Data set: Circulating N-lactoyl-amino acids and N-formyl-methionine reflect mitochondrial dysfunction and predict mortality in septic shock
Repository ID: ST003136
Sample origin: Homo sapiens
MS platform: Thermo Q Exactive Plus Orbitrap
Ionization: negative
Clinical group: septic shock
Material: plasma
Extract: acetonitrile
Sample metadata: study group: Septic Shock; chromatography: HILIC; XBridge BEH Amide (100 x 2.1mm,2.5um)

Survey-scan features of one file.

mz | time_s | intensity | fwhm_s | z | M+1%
275.054 | 315 | 3.1e5 | 4 | - | -
203.104 | 315 | 2.2e5 | 4 | - | -
176.056 | 315 | 1.7e5 | 8 | - | -
604.261 | 315 | 1.7e5 | 6 | - | -
192.088 | 315 | 1.4e5 | 8 | - | -
320.110 | 315 | 1.2e5 | 17 | - | -
92.025 | 315 | 9.3e4 | 15 | - | -
256.991 | 316 | 6.7e5 | 6 | - | -
271.006 | 316 | 5.9e5 | 4 | - | -
353.105 | 316 | 5.7e5 | 5 | - | -
286.025 | 316 | 3.3e5 | 4 | - | -
319.067 | 316 | 3.2e5 | 5 | - | -
426.177 | 316 | 1.0e5 | 5 | - | -
264.035 | 316 | 1.0e5 | 6 | - | -
112.040 | 316 | 7.8e4 | 28 | - | -
171.103 | 316 | 6.4e4 | 8 | - | -
278.124 | 317 | 9.5e5 | 5 | - | -
245.043 | 317 | 8.0e5 | 5 | - | -
284.145 | 317 | 4.5e5 | 5 | - | -
96.021 | 317 | 4.5e5 | 8 | - | -
183.029 | 317 | 4.3e5 | 6 | - | -
256.094 | 317 | 3.4e5 | 5 | - | -
172.025 | 317 | 2.0e5 | 6 | - | -
199.969 | 317 | 1.8e5 | 5 | - | -
158.082 | 317 | 1.8e5 | 5 | - | -
225.088 | 317 | 1.8e5 | 10 | - | -
181.000 | 317 | 1.8e5 | 5 | - | -
287.089 | 317 | 1.7e5 | 5 | - | -
156.001 | 317 | 8.3e4 | 8 | - | -
572.070 | 317 | 8.2e4 | 5 | - | -
312.823 | 317 | 5.3e4 | 11 | - | -
373.115 | 317 | 4.8e4 | 7 | - | -
547.042 | 318 | 8.8e5 | 5 | - | -
266.946 | 318 | 7.8e5 | 5 | - | -
187.098 | 318 | 5.2e5 | 5 | - | -
200.986 | 318 | 5.1e5 | 5 | - | -
592.226 | 318 | 4.8e5 | 5 | - | -
278.981 | 318 | 3.9e5 | 6 | - | -
343.995 | 318 | 2.6e5 | 5 | - | -
386.060 | 318 | 2.2e5 | 5 | - | -
191.020 | 318 | 2.1e5 | 8 | - | -
285.002 | 318 | 2.0e5 | 5 | - | -
83.764 | 318 | 2.0e5 | 5 | - | -
372.043 | 318 | 1.8e5 | 5 | - | -
134.895 | 318 | 1.6e5 | 5 | - | -
112.999 | 318 | 1.3e5 | 6 | - | -
199.007 | 318 | 1.1e5 | 7 | - | -
143.108 | 318 | 9.2e4 | 29 | - | -
97.005 | 318 | 8.3e4 | 5 | - | -
123.008 | 318 | 7.5e4 | 7 | - | -
132.020 | 318 | 7.0e4 | 8 | - | -
135.971 | 318 | 4.8e4 | 8 | - | -
189.003 | 319 | 5.1e5 | 7 | - | -
322.083 | 319 | 4.0e5 | 7 | - | -
293.114 | 319 | 2.4e5 | 4 | - | -
117.929 | 319 | 2.0e5 | 6 | - | -
146.025 | 319 | 1.2e5 | 11 | - | -
346.079 | 319 | 1.0e5 | 5 | - | -
156.012 | 319 | 8.6e4 | 12 | - | -
106.041 | 319 | 6.6e4 | 7 | - | -
199.170 | 319 | 5.6e4 | 11 | - | -
222.070 | 319 | 4.2e4 | 5 | - | -
101.061 | 321 | 9.5e5 | 25 | - | -
373.005 | 321 | 8.3e5 | 5 | - | -
160.062 | 321 | 4.7e5 | 5 | - | -
415.184 | 321 | 3.3e5 | 5 | - | -
264.998 | 321 | 2.6e5 | 7 | - | -
171.041 | 321 | 2.5e5 | 5 | - | -
440.193 | 321 | 2.4e5 | 5 | - | -
90.010 | 321 | 7.7e4 | 28 | - | -
92.975 | 321 | 6.3e4 | 13 | - | -
379.146 | 322 | 5.5e5 | 4 | - | -
88.041 | 322 | 4.4e5 | 6 | - | -
372.130 | 322 | 4.1e5 | 4 | - | -
157.062 | 322 | 2.4e5 | 6 | - | -
215.092 | 322 | 1.6e5 | 11 | - | -
400.931 | 322 | 9.3e4 | 6 | - | -
204.977 | 322 | 8.4e4 | 8 | - | -
236.861 | 323 | 2.4e5 | 4 | - | -
334.838 | 323 | 8.8e4 | 4 | - | -
95.986 | 323 | 6.3e4 | 6 | - | -
157.056 | 324 | 3.7e5 | 8 | - | -
247.023 | 324 | 2.1e5 | 5 | - | -
269.088 | 324 | 1.9e5 | 4 | - | -
296.882 | 324 | 6.3e4 | 7 | - | -
546.823 | 324 | 5.7e4 | 17 | - | -
200.033 | 325 | 9.1e5 | 5 | - | -
343.074 | 325 | 6.1e5 | 6 | - | -
157.001 | 325 | 3.9e5 | 14 | - | -
187.001 | 325 | 3.9e5 | 14 | - | -
277.033 | 325 | 2.4e5 | 6 | - | -
168.991 | 325 | 2.4e5 | 5 | - | -
435.031 | 325 | 2.2e5 | 7 | - | -
283.053 | 325 | 1.7e5 | 5 | - | -
238.093 | 325 | 1.6e5 | 18 | - | -
233.007 | 325 | 1.4e5 | 7 | - | -
441.051 | 325 | 1.4e5 | 7 | - | -
217.012 | 325 | 1.3e5 | 9 | - | -
214.049 | 325 | 8.7e4 | 13 | - | -
112.016 | 325 | 5.0e4 | 9 | - | -
